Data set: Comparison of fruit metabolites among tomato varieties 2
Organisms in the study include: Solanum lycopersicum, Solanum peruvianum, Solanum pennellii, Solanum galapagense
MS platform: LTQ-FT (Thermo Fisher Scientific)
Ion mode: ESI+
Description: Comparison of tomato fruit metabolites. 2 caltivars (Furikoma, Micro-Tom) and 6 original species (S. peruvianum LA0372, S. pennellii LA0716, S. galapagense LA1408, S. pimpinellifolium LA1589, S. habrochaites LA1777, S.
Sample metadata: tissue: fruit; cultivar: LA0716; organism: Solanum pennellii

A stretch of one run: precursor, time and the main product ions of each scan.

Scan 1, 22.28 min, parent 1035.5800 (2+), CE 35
m/z,интенсивность [%]
399.3082,4
416.4458,6
417.5331,5
903.5648,7
1016.9048,13
1017.5283,100

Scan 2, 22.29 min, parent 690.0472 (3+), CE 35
m/z,интенсивность [%]
382.3779,15
528.7679,100
552.1403,51
591.7488,77
594.5428,32
609.4741,22

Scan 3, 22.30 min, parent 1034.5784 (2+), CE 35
m/z,интенсивность [%]
416.4082,8
578.5834,4
902.4244,7
1016.4690,100

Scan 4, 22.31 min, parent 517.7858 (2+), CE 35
m/z,интенсивность [%]
255.1554,13
273.3264,21
294.9478,22
355.2281,31
356.5174,100
443.3680,30
458.1616,14
461.7050,18
486.5051,48
502.0140,59

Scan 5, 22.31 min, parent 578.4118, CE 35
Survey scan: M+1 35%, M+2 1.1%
m/z,интенсивность [%]
560.3845,100
561.4593,7

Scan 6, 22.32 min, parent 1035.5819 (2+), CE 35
m/z,интенсивность [%]
416.4017,5
417.4005,4
903.5570,5
1017.4465,100

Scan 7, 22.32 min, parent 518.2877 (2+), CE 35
m/z,интенсивность [%]
185.2346,34
212.1146,38
213.1813,66
326.4925,28
356.2750,100
357.5746,50
486.4316,34
488.1408,81
499.2127,27
504.3466,12

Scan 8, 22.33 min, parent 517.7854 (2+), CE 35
m/z,интенсивность [%]
163.3045,48
309.4889,52
355.3591,72
371.9773,83
384.1840,74
458.5595,100
461.4401,83
475.1393,65
488.5335,43
503.6398,94

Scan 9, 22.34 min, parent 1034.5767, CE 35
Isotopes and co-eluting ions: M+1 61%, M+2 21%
m/z,интенсивность [%]
398.4861,4
416.3711,7
902.4095,7
1016.4940,100

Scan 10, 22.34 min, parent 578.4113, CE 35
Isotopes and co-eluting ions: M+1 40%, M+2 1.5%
m/z,интенсивность [%]
255.2941,14
560.3894,100
561.4365,5

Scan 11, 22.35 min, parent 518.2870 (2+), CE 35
m/z,интенсивность [%]
223.4261,36
345.2183,22
355.3303,17
356.3356,52
393.1490,21
430.3456,40
461.1646,59
475.3904,15
491.5031,18
503.3651,100

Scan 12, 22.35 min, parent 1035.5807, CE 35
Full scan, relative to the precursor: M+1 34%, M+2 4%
m/z,интенсивность [%]
416.3434,5
417.3667,5
903.6055,7
1017.4684,100

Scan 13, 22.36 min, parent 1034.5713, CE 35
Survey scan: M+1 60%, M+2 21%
m/z,интенсивность [%]
416.4072,5
902.5852,5
1016.4812,100

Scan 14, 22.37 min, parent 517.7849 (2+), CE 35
m/z,интенсивность [%]
355.3104,12
356.3560,20
391.6271,10
412.9190,10
437.1341,10
462.7998,10
489.9548,9
498.6293,13
499.2382,100
500.1996,10

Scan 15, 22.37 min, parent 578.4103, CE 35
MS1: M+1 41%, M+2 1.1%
m/z,интенсивность [%]
255.2345,14
560.4163,100
561.4493,4

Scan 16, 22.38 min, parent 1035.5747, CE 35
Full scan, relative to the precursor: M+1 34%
m/z,интенсивность [%]
416.3843,4
417.3994,4
903.5607,5
1016.8800,8
1017.5383,100

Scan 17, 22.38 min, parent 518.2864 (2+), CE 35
m/z,интенсивность [%]
356.0480,8
383.3693,14
412.2566,8
412.8911,6
430.5005,100
458.3254,15
479.2842,6
490.0834,11
500.2595,23
503.2269,8

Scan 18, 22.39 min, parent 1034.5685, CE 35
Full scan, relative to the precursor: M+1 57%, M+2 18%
m/z,интенсивность [%]
398.3331,4
578.3970,6
902.5889,5
1016.5339,100

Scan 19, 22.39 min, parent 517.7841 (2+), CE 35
m/z,интенсивность [%]
273.2278,34
305.1003,31
311.2371,30
356.2321,62
430.4065,69
436.1929,36
458.6779,36
481.0525,42
499.2954,100
500.3150,48

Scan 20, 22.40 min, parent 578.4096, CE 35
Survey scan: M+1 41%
m/z,интенсивность [%]
255.2278,14
560.4328,100

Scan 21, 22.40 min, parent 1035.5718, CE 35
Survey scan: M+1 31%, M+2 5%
m/z,интенсивность [%]
416.3820,4
903.6194,6
1017.5219,100

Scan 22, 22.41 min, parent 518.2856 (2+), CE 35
m/z,интенсивность [%]
174.1727,49
358.2924,87
412.4001,38
430.2173,100
445.1421,30
472.2032,29
500.1785,72
508.0118,33
509.2000,73
644.2734,41

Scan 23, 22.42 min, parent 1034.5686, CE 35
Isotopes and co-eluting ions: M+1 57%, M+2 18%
m/z,интенсивность [%]
398.3962,4
578.4108,6
902.6246,5
1016.5231,100

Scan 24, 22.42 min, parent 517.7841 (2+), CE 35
m/z,интенсивность [%]
336.9204,64
355.0068,49
364.5572,54
373.2058,33
430.3788,23
436.2639,36
458.4555,44
489.4708,28
499.2599,100
698.3942,36

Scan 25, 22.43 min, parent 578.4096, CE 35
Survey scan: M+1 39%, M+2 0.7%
m/z,интенсивность [%]
255.2150,12
560.3927,100
561.4739,5

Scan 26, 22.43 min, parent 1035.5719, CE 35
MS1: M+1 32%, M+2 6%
m/z,интенсивность [%]
416.4250,4
417.4525,5
903.4532,6
1017.5273,100

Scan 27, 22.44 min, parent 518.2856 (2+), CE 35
m/z,интенсивность [%]
202.1815,25
273.3277,53
324.1796,21
355.1146,29
357.4255,42
416.1886,23
430.4902,35
489.4763,100
500.1661,47
536.7853,44

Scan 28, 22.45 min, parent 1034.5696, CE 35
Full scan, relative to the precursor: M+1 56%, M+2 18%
m/z,интенсивность [%]
398.4399,4
416.4450,7
578.4089,4
902.5240,8
1016.5120,100

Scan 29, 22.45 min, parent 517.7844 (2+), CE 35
m/z,интенсивность [%]
230.8982,27
362.4048,23
371.6153,54
374.4243,19
458.4057,45
499.1136,100
499.8804,20
501.0562,19
503.3292,37
1017.1773,21

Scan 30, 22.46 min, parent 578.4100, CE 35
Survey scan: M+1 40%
m/z,интенсивность [%]
255.2802,14
560.4406,100
561.3951,4

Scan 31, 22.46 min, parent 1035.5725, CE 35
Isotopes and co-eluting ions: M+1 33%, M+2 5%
m/z,интенсивность [%]
417.3951,4
903.5074,4
1017.5166,100

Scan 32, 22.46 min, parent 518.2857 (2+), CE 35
m/z,интенсивность [%]
177.1672,29
356.2733,33
365.2343,24
411.4291,79
430.0546,36
457.4965,23
474.0731,27
488.4766,50
499.4049,100
500.4269,43

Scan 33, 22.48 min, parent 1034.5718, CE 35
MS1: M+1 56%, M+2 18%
m/z,интенсивность [%]
416.3912,8
578.4626,6
902.4944,7
1016.5010,100

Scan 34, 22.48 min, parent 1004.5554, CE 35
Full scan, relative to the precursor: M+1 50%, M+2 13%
m/z,интенсивность [%]
416.4042,8
578.5017,4
872.4624,6
986.4952,100
987.4645,7

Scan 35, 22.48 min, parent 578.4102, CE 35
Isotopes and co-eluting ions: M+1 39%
m/z,интенсивность [%]
255.2986,14
560.4263,100
561.4171,4

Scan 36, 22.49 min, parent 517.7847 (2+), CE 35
m/z,интенсивность [%]
255.3603,40
318.3419,18
343.0412,19
353.0812,21
363.0505,16
414.1997,22
443.3643,15
452.4001,63
490.5740,18
499.1876,100

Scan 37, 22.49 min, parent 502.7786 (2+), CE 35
m/z,интенсивность [%]
163.0538,39
321.1968,53
322.3420,81
407.1458,40
436.5208,79
445.6891,67
467.5160,48
470.9090,48
484.3157,100
493.5182,54

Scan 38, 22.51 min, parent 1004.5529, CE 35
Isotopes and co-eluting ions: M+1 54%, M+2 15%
m/z,интенсивность [%]
398.3344,4
416.3473,8
578.5259,5
872.4695,7
986.4707,100
987.5728,5

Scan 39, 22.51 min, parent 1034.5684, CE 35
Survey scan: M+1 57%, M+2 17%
m/z,интенсивность [%]
416.3905,8
578.4230,5
902.5880,6
1016.4685,100

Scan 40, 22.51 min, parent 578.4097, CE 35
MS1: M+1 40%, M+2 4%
m/z,интенсивность [%]
255.3226,16
560.4370,100
561.4432,5

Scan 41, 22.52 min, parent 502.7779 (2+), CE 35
m/z,интенсивность [%]
163.0410,18
165.0991,19
319.4388,17
321.3001,37
380.2502,14
432.2188,25
442.5624,17
477.2599,15
484.1253,100
485.2431,20

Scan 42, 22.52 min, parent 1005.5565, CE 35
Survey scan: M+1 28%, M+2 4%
m/z,интенсивность [%]
398.4113,6
416.3638,8
578.3392,6
872.3746,6
873.5090,5
986.4843,100
987.4867,79

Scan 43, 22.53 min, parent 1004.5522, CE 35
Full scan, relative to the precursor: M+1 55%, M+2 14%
m/z,интенсивность [%]
398.4497,6
416.3672,7
842.5574,4
872.3677,5
986.4746,100
987.4923,5

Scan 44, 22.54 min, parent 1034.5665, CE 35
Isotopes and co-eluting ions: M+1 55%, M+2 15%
m/z,интенсивность [%]
398.3747,5
416.5094,8
578.4478,4
902.5902,5
1016.5127,100

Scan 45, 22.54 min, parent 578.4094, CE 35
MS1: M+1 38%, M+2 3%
m/z,интенсивность [%]
255.2662,14
560.4296,100
561.4514,5

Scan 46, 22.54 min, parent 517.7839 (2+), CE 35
m/z,интенсивность [%]
499.0857,100

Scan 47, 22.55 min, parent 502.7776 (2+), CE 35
m/z,интенсивность [%]
163.1480,75
164.0344,34
165.1096,31
320.1324,54
321.1105,34
322.1500,48
449.2174,19
456.0183,26
459.3972,36
484.3409,100

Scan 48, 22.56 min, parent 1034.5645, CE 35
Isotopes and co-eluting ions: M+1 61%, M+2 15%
m/z,интенсивность [%]
416.3891,9
578.3796,5
902.5272,6
1016.5194,100

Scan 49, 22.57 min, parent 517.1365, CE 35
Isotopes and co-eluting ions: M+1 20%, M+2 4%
m/z,интенсивность [%]
499.0658,100

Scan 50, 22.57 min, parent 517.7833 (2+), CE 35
m/z,интенсивность [%]
499.0997,100

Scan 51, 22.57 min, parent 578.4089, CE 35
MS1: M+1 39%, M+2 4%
m/z,интенсивность [%]
255.2016,16
560.3955,100
561.4449,5

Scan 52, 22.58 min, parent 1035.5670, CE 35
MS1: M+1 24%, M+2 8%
m/z,интенсивность [%]
416.3293,4
417.4348,4
903.5540,6
1017.5157,100

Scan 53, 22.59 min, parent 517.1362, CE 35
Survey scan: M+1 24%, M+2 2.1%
m/z,интенсивность [%]
499.1293,100

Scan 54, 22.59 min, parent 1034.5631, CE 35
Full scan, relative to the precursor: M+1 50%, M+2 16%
m/z,интенсивность [%]
398.3334,4
416.4611,7
578.4469,5
902.4948,7
1016.4758,100

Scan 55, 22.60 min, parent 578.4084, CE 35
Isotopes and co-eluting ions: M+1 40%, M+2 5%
m/z,интенсивность [%]
255.2267,16
560.4147,100
561.4493,5

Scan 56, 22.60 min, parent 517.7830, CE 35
m/z,интенсивность [%]
499.1016,100

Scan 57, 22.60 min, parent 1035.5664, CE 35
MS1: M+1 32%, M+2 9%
m/z,интенсивность [%]
903.4738,6
1017.4882,100

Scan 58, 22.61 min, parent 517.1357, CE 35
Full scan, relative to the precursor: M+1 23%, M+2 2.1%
m/z,интенсивность [%]
499.1075,100

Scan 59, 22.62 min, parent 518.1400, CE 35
m/z,интенсивность [%]
456.4696,6
457.4241,26
458.4509,8
499.1952,26
500.1439,100

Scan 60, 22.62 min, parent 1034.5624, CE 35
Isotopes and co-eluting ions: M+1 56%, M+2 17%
m/z,интенсивность [%]
398.4227,4
416.3957,7
578.5231,5
902.5161,6
1016.4613,100

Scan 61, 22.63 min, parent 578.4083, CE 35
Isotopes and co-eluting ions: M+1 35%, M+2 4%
m/z,интенсивность [%]
255.2175,15
560.4158,100

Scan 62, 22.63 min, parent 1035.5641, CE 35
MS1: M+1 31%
m/z,интенсивность [%]
416.4033,5
417.4717,5
903.3835,6
1017.5066,100

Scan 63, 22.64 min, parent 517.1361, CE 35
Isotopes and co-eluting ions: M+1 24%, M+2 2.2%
m/z,интенсивность [%]
456.3713,4
499.1301,100

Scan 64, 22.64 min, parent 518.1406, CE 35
m/z,интенсивность [%]
325.0302,4
443.1868,9
456.4001,7
457.3457,75
458.4138,15
499.1027,100
500.1185,37

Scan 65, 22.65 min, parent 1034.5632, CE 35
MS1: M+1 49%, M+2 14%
m/z,интенсивность [%]
398.4631,4
416.3662,7
578.5299,7
902.4948,6
1016.4658,100

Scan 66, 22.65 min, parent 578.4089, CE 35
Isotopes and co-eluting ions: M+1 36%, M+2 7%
m/z,интенсивность [%]
255.2061,13
560.4431,100
561.5187,5

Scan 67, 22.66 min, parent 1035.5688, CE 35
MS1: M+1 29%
m/z,интенсивность [%]
1017.4998,100

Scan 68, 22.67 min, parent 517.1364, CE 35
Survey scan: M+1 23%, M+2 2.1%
m/z,интенсивность [%]
456.3480,6
499.0508,100

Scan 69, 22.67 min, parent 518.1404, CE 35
m/z,интенсивность [%]
457.2968,26
458.3682,14
499.2121,16
500.2038,100

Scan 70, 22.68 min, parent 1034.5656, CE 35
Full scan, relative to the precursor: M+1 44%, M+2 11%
m/z,интенсивность [%]
398.4285,5
416.3586,7
578.4771,6
902.4967,7
1016.4630,100

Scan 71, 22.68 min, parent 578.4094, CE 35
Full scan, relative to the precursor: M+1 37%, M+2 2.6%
m/z,интенсивность [%]
255.1947,14
560.4384,100

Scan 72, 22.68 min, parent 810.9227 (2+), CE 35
m/z,интенсивность [%]
666.0674,11
680.0462,48
722.6640,14
736.5811,100
737.4088,11
787.7950,11
788.6307,12
793.1719,8
1164.5768,14
1165.5791,9

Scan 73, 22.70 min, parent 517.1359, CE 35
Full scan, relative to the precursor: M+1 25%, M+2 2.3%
m/z,интенсивность [%]
456.4174,5
499.1111,100

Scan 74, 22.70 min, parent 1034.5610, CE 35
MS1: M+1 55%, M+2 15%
m/z,интенсивность [%]
416.4390,9
902.5741,7
1016.5328,100

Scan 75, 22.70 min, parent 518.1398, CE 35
m/z,интенсивность [%]
273.2390,6
357.3167,5
443.1544,8
444.2549,8
456.5310,7
457.3254,47
458.3444,100
499.5295,8
500.1725,32

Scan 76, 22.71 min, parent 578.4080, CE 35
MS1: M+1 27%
m/z,интенсивность [%]
255.2142,14
560.3676,100

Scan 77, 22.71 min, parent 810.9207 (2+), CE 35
m/z,интенсивность [%]
665.8730,7
680.0113,48
722.3821,8
736.6182,100
787.8527,11
788.5073,8
793.1832,7
1065.4052,7
1164.5083,15
1165.4238,8

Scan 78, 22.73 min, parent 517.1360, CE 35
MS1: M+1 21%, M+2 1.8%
m/z,интенсивность [%]
499.0677,100

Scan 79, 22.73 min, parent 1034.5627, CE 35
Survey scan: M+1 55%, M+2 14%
m/z,интенсивность [%]
416.5049,7
578.3792,5
902.5458,5
1016.4950,100

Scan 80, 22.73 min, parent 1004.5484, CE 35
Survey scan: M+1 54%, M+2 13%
m/z,интенсивность [%]
398.4651,5
416.3360,8
548.5540,4
872.5123,11
986.4703,100
987.4802,5

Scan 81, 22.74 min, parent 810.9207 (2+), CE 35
m/z,интенсивность [%]
680.0585,73
680.8929,12
722.6133,20
736.2827,100
736.9518,88
788.2114,31
793.5626,12
1164.5598,26
1165.5116,13
1221.5673,14

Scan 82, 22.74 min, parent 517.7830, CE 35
m/z,интенсивность [%]
499.0905,100

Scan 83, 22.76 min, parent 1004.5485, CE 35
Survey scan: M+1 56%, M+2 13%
m/z,интенсивность [%]
398.4219,5
416.4758,9
548.3516,5
872.4847,12
986.4991,100

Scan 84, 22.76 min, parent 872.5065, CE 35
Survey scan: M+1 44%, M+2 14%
m/z,интенсивность [%]
854.5112,100
855.5146,5

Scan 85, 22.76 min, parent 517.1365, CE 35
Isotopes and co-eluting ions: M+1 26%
m/z,интенсивность [%]
456.3573,7
499.0541,100

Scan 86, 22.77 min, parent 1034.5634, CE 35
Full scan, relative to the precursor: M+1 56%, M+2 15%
m/z,интенсивность [%]
398.4120,4
416.3520,6
578.4819,4
902.4854,6
1016.5396,100

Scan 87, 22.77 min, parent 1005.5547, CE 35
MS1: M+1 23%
m/z,интенсивность [%]
398.3466,6
548.4502,5
872.5151,13
873.5367,9
986.5371,100
987.5067,87

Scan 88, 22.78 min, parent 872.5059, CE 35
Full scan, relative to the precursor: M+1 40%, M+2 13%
m/z,интенсивность [%]
854.4837,100
855.4961,7

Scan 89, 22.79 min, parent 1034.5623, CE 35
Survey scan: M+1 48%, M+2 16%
m/z,интенсивность [%]
416.4073,8
578.6030,4
902.5359,7
1016.5011,100

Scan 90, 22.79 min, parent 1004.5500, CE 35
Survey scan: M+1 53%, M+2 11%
m/z,интенсивность [%]
398.3291,4
416.3898,8
548.3801,4
872.4554,12
986.5026,100
987.5107,4

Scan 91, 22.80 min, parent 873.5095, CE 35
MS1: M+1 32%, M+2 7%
m/z,интенсивность [%]
855.4882,100
856.4702,4

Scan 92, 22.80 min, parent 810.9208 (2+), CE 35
m/z,интенсивность [%]
666.0810,14
679.7824,30
680.4400,24
722.5912,12
736.5954,100
788.1114,21
793.2473,9
1065.4191,9
1164.5300,21
1165.5280,9

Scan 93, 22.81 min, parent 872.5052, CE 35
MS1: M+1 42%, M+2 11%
m/z,интенсивность [%]
854.4219,100
855.4779,7

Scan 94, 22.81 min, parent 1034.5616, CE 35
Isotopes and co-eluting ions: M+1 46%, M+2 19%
m/z,интенсивность [%]
416.4078,7
578.4805,5
902.5610,5
1016.4915,100

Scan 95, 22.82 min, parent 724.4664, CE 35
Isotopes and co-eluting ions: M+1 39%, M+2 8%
m/z,интенсивность [%]
706.4831,100

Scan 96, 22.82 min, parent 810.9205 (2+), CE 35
m/z,интенсивность [%]
666.1412,13
680.0738,47
722.5890,12
736.5692,100
737.4022,8
788.1033,18
1065.4680,7
1164.5029,14
1165.4670,8
1221.5112,6

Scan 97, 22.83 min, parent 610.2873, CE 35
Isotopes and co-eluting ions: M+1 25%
m/z,интенсивность [%]
195.1347,14
365.3300,9
366.3242,12
369.2237,11
397.2115,50
398.2213,100
437.2330,12
448.1799,56
449.2126,84
578.2607,33

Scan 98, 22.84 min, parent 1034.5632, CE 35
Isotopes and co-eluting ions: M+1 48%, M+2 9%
m/z,интенсивность [%]
398.4222,4
416.5035,7
578.4952,4
902.5883,6
1016.4955,100

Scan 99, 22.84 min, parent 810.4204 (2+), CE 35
m/z,интенсивность [%]
666.0400,12
680.0937,47
680.9396,6
722.5964,10
736.6277,100
788.1125,18
1065.4365,7
1164.4607,18
1165.4498,9
1221.5416,7

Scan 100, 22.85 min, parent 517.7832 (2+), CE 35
m/z,интенсивность [%]
429.2784,5
444.1599,7
458.3660,83
499.0720,100
500.3133,7
